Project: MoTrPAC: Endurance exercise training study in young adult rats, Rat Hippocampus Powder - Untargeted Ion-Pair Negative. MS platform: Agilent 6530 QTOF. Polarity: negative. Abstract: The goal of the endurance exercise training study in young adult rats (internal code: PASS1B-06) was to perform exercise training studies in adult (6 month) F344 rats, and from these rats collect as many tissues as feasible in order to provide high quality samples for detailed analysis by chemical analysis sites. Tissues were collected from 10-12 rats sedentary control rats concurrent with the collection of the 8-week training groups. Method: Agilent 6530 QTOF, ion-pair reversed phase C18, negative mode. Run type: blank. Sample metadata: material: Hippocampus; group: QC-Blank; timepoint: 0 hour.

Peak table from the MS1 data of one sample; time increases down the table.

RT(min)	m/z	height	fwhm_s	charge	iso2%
1.42	397.051	6.3e2	8	-	-
1.44	59.015	1.7e3	8	-	-
1.44	619.048	1.3e3	11	-	-
1.44	423.155	1.2e3	9	-	-
1.44	525.087	1.1e3	13	-	-
1.44	463.048	1.1e3	8	-	-
1.44	117.929	8.0e2	15	-	-
1.45	561.058	1.4e3	7	-	-
1.45	537.043	1.1e3	11	-	-
1.45	643.055	1.1e3	11	-	-
1.45	479.054	1.1e3	12	-	-
1.45	455.039	9.3e2	9	-	-
1.45	603.043	7.2e2	12	-	-
1.47	485.072	1.7e3	9	-	-
1.47	437.066	1.3e3	12	-	-
1.47	279.077	9.8e2	13	-	-
1.47	214.181	8.8e2	7	-	-
1.47	649.076	8.1e2	8	-	-
1.49	543.060	1.6e3	9	-	-
1.49	461.057	1.3e3	12	-	-
1.49	579.028	1.3e3	10	-	-
1.49	661.036	1.2e3	13	-	-
1.49	121.089	7.1e2	9	-	-
1.50	482.982	1.2e3	5	-	-
1.50	361.081	1.2e3	16	-	-
1.50	573.005	1.0e3	8	-	-
1.50	658.944	1.0e3	9	-	-
1.50	601.068	8.4e2	7	-	-
1.50	594.997	8.0e2	9	-	-
1.50	340.997	7.8e2	10	-	-
1.50	497.023	7.6e2	14	-	-
1.52	519.068	1.2e3	7	-	-
1.52	540.968	9.9e2	12	-	-
1.52	660.931	7.3e2	17	-	-
1.52	690.923	6.7e2	8	-	-
1.52	721.018	6.6e2	9	-	-
1.54	604.972	9.3e2	19	-	-
1.54	634.905	8.1e2	5	-	-
1.54	710.888	6.5e2	4	-	-
1.54	957.967	6.1e2	9	-	-
1.55	574.959	1.5e3	7	-	-
1.55	567.075	1.1e3	11	-	-
1.55	643.065	8.9e2	7	-	-
1.55	709.012	6.9e2	7	-	-
1.55	814.939	6.8e2	6	-	-
1.57	695.031	6.6e2	11	-	-
1.57	546.990	6.6e2	7	-	-
1.59	716.937	1.0e3	13	-	-
1.59	676.947	7.4e2	12	-	-
1.60	538.932	8.5e2	12	-	-
1.62	132.923	1.3e3	6	-	-
1.62	840.940	1.1e3	10	-	-
1.62	550.957	8.3e2	10	-	-
1.64	610.908	1.7e3	4	-	-
1.64	628.871	1.1e3	17	-	-
1.64	528.899	9.2e2	14	-	-
1.64	450.918	8.2e2	8	-	-
1.64	800.927	7.8e2	8	-	-
1.64	794.870	7.6e2	10	-	-
1.64	542.981	7.3e2	7	-	-
1.64	752.847	7.2e2	8	-	-
1.65	512.935	1.0e3	19	-	-
1.65	716.888	7.9e2	8	-	-
1.67	518.950	1.4e3	46	-	-
1.67	734.923	1.1e3	15	-	-
1.67	622.972	1.1e3	11	-	-
1.67	652.921	1.0e3	9	-	-
1.69	616.921	1.9e3	20	-	-
1.69	492.946	9.6e2	6	-	-
1.69	776.916	9.3e2	19	-	-
1.70	856.920	9.8e2	22	-	-
1.70	599.960	8.7e2	17	-	-
1.70	557.977	8.6e2	9	-	-
1.70	711.875	8.0e2	11	-	-
1.70	628.988	7.2e2	6	-	-
1.72	838.947	1.3e3	39	-	-
1.72	630.877	8.4e2	8	-	-
1.72	874.911	7.4e2	20	-	-
1.72	552.954	7.2e2	8	-	-
1.72	581.987	6.3e2	11	-	-
1.74	534.917	1.9e3	51	-	-
1.74	698.941	1.6e3	24	-	-
1.74	792.872	1.0e3	10	-	-
1.74	612.904	1.0e3	21	-	-
1.74	782.916	7.3e2	7	-	-
1.75	550.888	1.5e3	53	-	-
1.75	585.001	7.3e2	7	-	-
1.75	532.975	6.8e2	6	-	-
1.75	804.961	6.7e2	7	-	-
1.77	744.989	1.1e3	20	-	-
1.77	143.991	9.2e2	8	-	-
1.77	593.939	6.1e2	12	-	-
1.79	481.986	9.7e2	8	-	-
1.79	536.915	9.6e2	13	-	-
1.79	650.855	7.7e2	7	-	-
1.79	904.933	6.2e2	5	-	-
1.80	340.993	9.3e2	9	-	-
1.80	602.973	9.2e2	11	-	-
1.80	728.839	8.5e2	10	-	-
1.80	760.949	8.4e2	7	-	-
